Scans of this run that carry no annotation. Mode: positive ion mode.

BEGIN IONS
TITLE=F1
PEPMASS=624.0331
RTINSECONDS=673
393.9707 6
413.9761 4
455.9858 4
475.9912 5
477.9904 7
540.0065 16
541.0117 3
558.0143 5
622.0287 100
624.0342 3
END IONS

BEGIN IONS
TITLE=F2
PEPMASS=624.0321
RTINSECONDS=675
393.9704 5
413.9772 3
415.9699 4
455.9889 4
475.9925 4
477.9870 7
540.0062 17
558.0140 6
622.0298 100
624.0311 5
END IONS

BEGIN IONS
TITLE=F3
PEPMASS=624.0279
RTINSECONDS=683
393.9699 5
413.9775 3
415.9695 4
455.9872 4
475.9940 4
477.9884 7
540.0051 15
558.0171 7
622.0291 100
624.0356 4
END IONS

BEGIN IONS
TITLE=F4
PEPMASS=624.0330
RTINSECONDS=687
393.9694 4
413.9759 3
415.9756 3
455.9854 3
475.9911 5
477.9884 8
540.0058 16
558.0173 5
622.0291 100
624.0324 3
END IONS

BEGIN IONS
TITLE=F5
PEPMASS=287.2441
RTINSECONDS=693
107.0879 20
121.1034 20
133.1043 16
145.1051 20
189.1349 13
229.2109 13
244.2269 13
269.2304 21
285.2271 14
287.2439 100
END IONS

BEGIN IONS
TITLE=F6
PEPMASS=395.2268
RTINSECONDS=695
158.9980 81
170.9977 98
173.0133 84
174.9946 100
181.0554 50
184.9878 74
185.0135 65
189.0103 78
199.0044 60
313.1710 50
END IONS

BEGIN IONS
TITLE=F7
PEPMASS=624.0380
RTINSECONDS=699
331.9575 3
393.9742 4
413.9776 2
455.9918 3
475.9970 3
477.9926 7
540.0088 18
558.0211 6
622.0341 100
624.0416 3
END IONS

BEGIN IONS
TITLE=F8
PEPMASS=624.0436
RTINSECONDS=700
331.9614 3
393.9761 5
413.9854 3
415.9806 3
476.0062 4
477.9990 9
540.0181 18
558.0297 6
622.0427 100
624.0476 3
END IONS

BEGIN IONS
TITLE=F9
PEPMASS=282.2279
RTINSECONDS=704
134.1007 100
135.1047 14
150.0326 23
192.9117 13
210.1291 20
210.8849 15
211.1412 43
230.8786 15
238.8807 15
282.2274 89
END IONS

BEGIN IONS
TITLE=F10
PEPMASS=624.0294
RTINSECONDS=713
331.9517 4
393.9708 5
413.9757 3
455.9870 4
475.9915 4
477.9877 7
540.0044 16
541.0076 3
558.0198 7
622.0272 100
END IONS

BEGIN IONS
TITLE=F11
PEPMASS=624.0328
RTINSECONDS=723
393.9688 4
415.9722 4
455.9857 5
475.9918 4
477.9878 6
540.0049 17
541.0103 3
558.0147 5
622.0286 100
624.0359 4
END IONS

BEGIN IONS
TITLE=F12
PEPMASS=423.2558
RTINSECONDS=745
158.9970 75
170.9978 64
173.0133 68
174.9914 100
185.0120 44
189.0065 55
191.0075 42
199.0048 47
341.2020 62
359.2137 41
END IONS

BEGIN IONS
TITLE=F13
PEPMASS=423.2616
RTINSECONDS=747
158.9997 86
160.9968 40
171.0000 73
173.0153 85
174.9942 82
184.9900 64
185.0164 70
189.0103 100
199.0093 38
341.2078 43
END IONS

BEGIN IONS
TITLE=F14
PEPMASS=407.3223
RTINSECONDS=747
153.0021 54
155.1487 67
163.1565 82
173.1344 55
174.0747 54
210.0312 57
297.1680 55
299.1244 54
360.3406 69
407.3226 100
END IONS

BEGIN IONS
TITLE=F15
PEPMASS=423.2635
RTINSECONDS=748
159.0019 100
171.0000 62
173.0125 77
174.9960 88
176.9959 53
184.9909 61
189.0135 63
199.0057 55
213.0511 65
341.2086 69
END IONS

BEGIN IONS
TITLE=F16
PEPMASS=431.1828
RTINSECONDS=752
194.9912 6
251.1065 6
266.1389 6
311.2993 6
347.2043 6
415.1580 11
415.2143 6
416.1606 9
429.3425 6
431.1841 100
END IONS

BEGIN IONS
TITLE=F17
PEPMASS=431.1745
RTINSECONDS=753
133.9633 7
159.0152 8
172.9893 8
201.0276 8
229.1684 8
369.8387 8
416.1461 11
418.1526 8
429.1705 8
431.1808 100
END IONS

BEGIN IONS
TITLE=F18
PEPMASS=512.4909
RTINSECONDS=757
228.2303 11
256.2588 71
257.2563 27
274.2650 13
283.2556 100
284.2613 22
311.2941 13
510.3046 7
510.5067 7
512.4928 51
END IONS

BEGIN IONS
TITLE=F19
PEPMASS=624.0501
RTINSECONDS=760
393.9828 5
413.9865 3
456.0011 4
476.0065 4
478.0013 6
540.0211 15
541.0198 2
558.0315 7
622.0466 100
624.0510 4
END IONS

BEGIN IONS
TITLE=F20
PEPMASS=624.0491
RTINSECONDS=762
331.9636 2
393.9813 4
415.9870 4
455.9989 2
476.0074 4
478.0035 6
540.0229 12
558.0319 5
622.0479 100
624.0512 3
END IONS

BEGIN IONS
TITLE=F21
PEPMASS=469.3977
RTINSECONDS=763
125.9710 8
142.9433 9
197.1352 12
203.0114 10
211.0307 10
215.9040 10
348.2472 9
351.6533 9
358.2256 9
469.3996 100
END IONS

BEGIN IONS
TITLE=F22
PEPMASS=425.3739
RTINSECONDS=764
118.9766 16
159.0045 17
160.9949 19
171.0001 19
173.0170 29
187.0334 16
189.0106 29
199.0303 21
361.2044 17
425.3734 100
END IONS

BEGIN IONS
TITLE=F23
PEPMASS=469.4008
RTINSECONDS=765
111.0514 13
155.0387 14
181.0341 12
184.9005 13
205.0332 12
258.1146 14
283.2606 12
405.1754 12
465.2097 13
469.3997 100
END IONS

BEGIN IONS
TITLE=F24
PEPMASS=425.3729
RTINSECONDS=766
116.9757 29
159.0024 24
167.0392 22
171.0014 55
176.9934 34
177.0135 24
185.0146 38
189.0120 28
199.0251 24
425.3696 100
END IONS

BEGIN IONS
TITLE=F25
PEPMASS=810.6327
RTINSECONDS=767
125.0026 8
176.1306 9
184.0796 100
313.1847 10
377.0760 12
445.3697 8
473.1754 11
504.8422 8
565.4333 9
810.6367 8
END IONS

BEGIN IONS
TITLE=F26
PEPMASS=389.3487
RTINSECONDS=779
116.9765 13
122.0921 15
149.0262 100
167.8766 14
184.0142 16
261.0596 15
262.1080 15
275.8315 16
329.8301 17
389.3495 42
END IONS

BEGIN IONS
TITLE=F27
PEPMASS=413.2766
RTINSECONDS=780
137.0195 13
171.0039 19
172.0979 14
187.0380 15
189.0194 36
301.1467 73
302.1528 21
368.3523 13
395.3019 16
413.2766 100
END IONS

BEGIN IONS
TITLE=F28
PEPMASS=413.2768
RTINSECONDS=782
120.0164 15
144.9817 11
159.1284 12
171.0042 25
181.0061 11
189.0189 46
277.1398 12
301.1461 87
411.4923 14
413.2746 100
END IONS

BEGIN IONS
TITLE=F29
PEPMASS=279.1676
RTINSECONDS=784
149.0284 100
150.0325 12
151.1571 11
151.8740 11
161.0983 11
172.0359 11
212.0132 11
232.8880 13
233.1370 15
267.8549 11
END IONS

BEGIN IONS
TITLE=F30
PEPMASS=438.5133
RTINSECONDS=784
137.1423 7
143.0023 7
149.0270 56
150.0345 10
169.1567 6
208.1467 7
214.2524 9
237.2002 7
270.3301 7
438.5163 100
END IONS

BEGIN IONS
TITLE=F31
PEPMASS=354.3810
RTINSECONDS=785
102.0931 10
107.0919 7
112.9757 6
114.9683 7
115.9670 6
144.1446 6
284.3005 51
308.9056 6
311.2508 9
354.3803 100
END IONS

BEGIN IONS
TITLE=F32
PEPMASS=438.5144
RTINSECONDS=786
107.0857 11
117.9673 12
132.9976 12
149.0299 75
150.0353 15
167.0350 16
214.2629 13
242.7947 12
270.3265 21
438.5135 100
END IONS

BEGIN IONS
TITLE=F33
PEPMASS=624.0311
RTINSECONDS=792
393.9656 4
413.9728 3
415.9713 2
455.9828 4
475.9880 4
477.9850 7
540.0035 17
558.0117 6
622.0266 100
624.0311 4
END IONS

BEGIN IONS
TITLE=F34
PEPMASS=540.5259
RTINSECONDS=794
256.2611 100
257.2640 15
264.2667 11
283.2585 27
284.2861 33
285.2976 17
302.2892 14
311.2893 58
312.2955 18
540.5254 97
END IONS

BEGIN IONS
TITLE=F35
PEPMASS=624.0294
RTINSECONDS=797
393.9675 5
413.9721 3
455.9793 5
475.9859 5
477.9840 7
539.9988 15
541.0068 3
558.0088 6
622.0225 100
624.0235 3
END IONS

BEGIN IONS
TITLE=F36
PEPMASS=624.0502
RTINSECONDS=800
393.9824 6
413.9890 3
455.9970 4
476.0085 5
478.0049 7
540.0206 16
541.0247 3
558.0333 7
622.0475 100
624.0513 3
END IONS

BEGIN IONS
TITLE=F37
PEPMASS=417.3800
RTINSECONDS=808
91.0529 10
144.1475 10
149.0273 100
150.0261 11
157.0713 11
210.2130 11
301.1671 10
315.2294 11
417.3738 17
417.3842 21
END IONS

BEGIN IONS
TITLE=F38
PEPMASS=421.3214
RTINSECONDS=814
149.0289 15
150.0304 7
173.0130 6
253.1350 6
309.1939 14
354.1755 5
365.2544 19
366.2586 13
419.2913 5
421.3201 100
END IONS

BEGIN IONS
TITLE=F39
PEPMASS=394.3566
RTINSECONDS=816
121.1034 2
134.1000 16
135.1039 3
184.9919 2
282.2299 2
322.2593 8
323.2659 5
324.2741 1
351.1897 2
394.3572 100
END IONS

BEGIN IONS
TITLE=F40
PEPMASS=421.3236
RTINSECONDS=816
146.9896 14
149.0272 11
167.0404 11
175.0092 16
219.1160 13
235.2444 12
309.1844 15
321.1620 15
365.2563 36
421.3220 100
END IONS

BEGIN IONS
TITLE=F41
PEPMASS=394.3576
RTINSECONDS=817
134.1005 22
135.1027 2
251.1756 1
252.1799 1
282.2278 1
322.2622 10
323.2680 6
324.2731 1
394.3579 100
END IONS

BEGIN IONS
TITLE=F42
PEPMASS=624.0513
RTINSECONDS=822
393.9808 5
413.9850 3
456.0006 4
476.0059 4
478.0001 8
540.0222 18
541.0267 3
558.0308 7
622.0473 100
624.0514 3
END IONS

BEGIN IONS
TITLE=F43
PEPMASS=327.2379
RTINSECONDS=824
155.0898 12
156.1784 12
159.0809 11
203.8895 12
215.8936 19
230.8922 16
269.0985 12
273.2392 11
325.2264 20
327.2408 100
END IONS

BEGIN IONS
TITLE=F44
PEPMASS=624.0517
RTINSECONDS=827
331.9628 3
393.9806 4
413.9854 4
455.9971 3
476.0061 5
478.0002 8
540.0209 17
558.0309 5
622.0469 100
624.0477 3
END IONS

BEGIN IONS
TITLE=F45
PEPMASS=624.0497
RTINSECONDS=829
393.9825 5
413.9853 4
415.9818 3
456.0004 4
476.0078 4
478.0042 7
540.0223 16
558.0352 6
622.0477 100
624.0512 3
END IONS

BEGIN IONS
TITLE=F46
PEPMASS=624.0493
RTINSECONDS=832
331.9646 3
393.9829 5
415.9858 3
456.0020 5
476.0075 4
478.0019 6
540.0224 16
558.0334 6
622.0480 100
624.0535 3
END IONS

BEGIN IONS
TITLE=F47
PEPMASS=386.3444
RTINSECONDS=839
109.1004 17
182.0975 13
205.1982 13
240.2408 13
269.2325 13
338.3453 13
343.2461 17
371.3228 16
383.4333 14
386.3410 100
END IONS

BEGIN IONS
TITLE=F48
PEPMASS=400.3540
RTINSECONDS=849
95.0829 4
115.9690 5
182.9881 4
207.9769 4
247.9628 4
271.9317 4
297.2872 4
298.2133 5
309.1729 4
400.3569 100
END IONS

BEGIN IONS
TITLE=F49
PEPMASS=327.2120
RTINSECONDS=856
140.9846 10
175.1064 10
184.1100 9
220.8617 11
266.1151 9
266.1537 10
268.1423 10
280.1841 12
325.1930 16
327.2125 100
END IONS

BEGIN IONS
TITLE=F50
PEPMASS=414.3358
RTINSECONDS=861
105.0650 4
152.9993 4
183.1631 4
230.1413 4
266.0853 5
287.0047 4
367.2948 4
370.3283 4
395.2575 4
414.3344 100
END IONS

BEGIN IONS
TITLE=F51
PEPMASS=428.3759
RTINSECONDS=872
122.0655 4
149.1317 5
185.0000 7
206.0637 4
230.0531 6
287.2146 4
343.2147 5
426.3530 6
426.3992 5
428.3763 100
END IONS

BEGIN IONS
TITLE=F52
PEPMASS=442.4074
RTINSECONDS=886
177.1381 6
216.1123 8
230.1612 7
258.2011 6
272.2362 6
278.0657 7
337.1306 7
395.3236 6
397.2506 8
442.4011 100
END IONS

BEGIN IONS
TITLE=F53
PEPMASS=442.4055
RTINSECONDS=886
127.1488 10
151.0831 10
195.1014 12
299.7837 10
321.1738 12
356.1887 11
359.1585 11
394.1742 12
440.2287 10
442.4070 100
END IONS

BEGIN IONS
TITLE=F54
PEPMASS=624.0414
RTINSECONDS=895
290.9206 4
291.9423 3
413.9966 3
455.9923 5
475.9903 7
477.9927 7
540.0092 16
558.0220 10
622.0330 100
624.0429 4
END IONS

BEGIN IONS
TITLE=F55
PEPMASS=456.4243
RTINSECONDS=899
119.0819 11
171.0301 12
182.0582 12
186.1008 12
199.0415 14
283.1903 12
321.2416 11
368.1650 12
390.9567 12
456.4216 100
END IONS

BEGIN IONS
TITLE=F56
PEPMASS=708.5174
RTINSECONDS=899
439.2060 38
495.2699 100
496.2731 33
551.3333 99
552.3367 46
553.3368 13
607.3940 95
608.4016 32
663.4592 59
664.4675 34
END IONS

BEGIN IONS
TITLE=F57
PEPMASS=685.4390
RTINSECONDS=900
349.2563 11
355.1990 11
519.0505 8
528.9105 9
552.3350 9
609.3965 8
617.3767 8
638.2646 9
683.3778 12
685.4410 100
END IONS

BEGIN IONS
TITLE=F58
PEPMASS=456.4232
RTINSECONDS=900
126.1400 12
140.0741 12
277.0423 12
317.1540 12
337.1451 9
344.2851 10
355.1831 12
413.1427 11
441.4097 10
456.4245 100
END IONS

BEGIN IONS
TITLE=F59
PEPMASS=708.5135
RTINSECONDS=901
439.2202 28
440.2067 19
495.2692 84
496.2808 28
551.3317 100
552.3339 25
607.3921 74
608.3898 30
663.4484 52
664.4683 29
END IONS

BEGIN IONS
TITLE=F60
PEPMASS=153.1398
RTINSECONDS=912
55.0193 6
97.0793 7
110.0810 6
111.0954 15
112.1112 6
122.0832 6
125.1125 12
137.1139 6
138.1189 7
153.1395 100
END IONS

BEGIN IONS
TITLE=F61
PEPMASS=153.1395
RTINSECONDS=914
96.0808 10
107.0672 10
111.0937 11
112.0979 10
123.1020 6
125.1054 9
137.1091 5
138.1117 6
153.1412 100
END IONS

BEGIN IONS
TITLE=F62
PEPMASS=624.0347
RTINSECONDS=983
331.9534 3
393.9707 4
413.9775 4
415.9731 3
455.9855 4
475.9936 4
477.9890 9
540.0057 15
558.0161 6
622.0294 100
END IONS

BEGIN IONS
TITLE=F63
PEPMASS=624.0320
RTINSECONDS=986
393.9688 3
413.9778 2
455.9884 3
475.9928 5
477.9876 5
540.0049 16
541.0036 2
558.0178 6
622.0308 100
624.0349 4
END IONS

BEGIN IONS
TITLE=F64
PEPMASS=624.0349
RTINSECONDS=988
393.9700 4
413.9769 3
415.9707 3
455.9841 3
475.9934 3
477.9880 8
540.0045 14
558.0181 6
622.0280 100
624.0350 3
END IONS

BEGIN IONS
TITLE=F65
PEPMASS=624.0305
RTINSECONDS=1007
393.9709 4
413.9775 3
415.9731 3
455.9869 3
475.9918 4
477.9876 6
540.0052 14
558.0139 4
622.0278 100
624.0307 3
END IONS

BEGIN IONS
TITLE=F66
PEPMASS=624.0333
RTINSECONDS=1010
393.9693 4
413.9767 3
415.9717 3
455.9879 4
475.9935 4
477.9887 5
540.0052 14
558.0148 5
622.0291 100
624.0336 3
END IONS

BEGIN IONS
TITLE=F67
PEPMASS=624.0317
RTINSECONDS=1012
393.9685 4
415.9724 2
455.9885 3
475.9918 3
477.9890 5
540.0059 12
541.0103 2
558.0156 5
622.0284 100
624.0304 3
END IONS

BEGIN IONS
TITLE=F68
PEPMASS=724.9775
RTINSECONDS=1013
582.0136 13
622.0357 16
634.6224 12
681.9584 19
683.9193 13
683.9555 24
701.9581 100
702.9734 20
703.9536 32
711.9453 21
END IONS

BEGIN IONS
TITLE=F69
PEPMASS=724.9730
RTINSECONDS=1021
318.7800 10
581.9993 16
602.0258 18
637.9636 10
683.9357 24
701.9516 100
702.9641 20
703.9579 76
704.9724 15
711.9484 20
END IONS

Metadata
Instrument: maXis
Run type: blank
Method: aqueous extract, maXis
Study: Human dataset
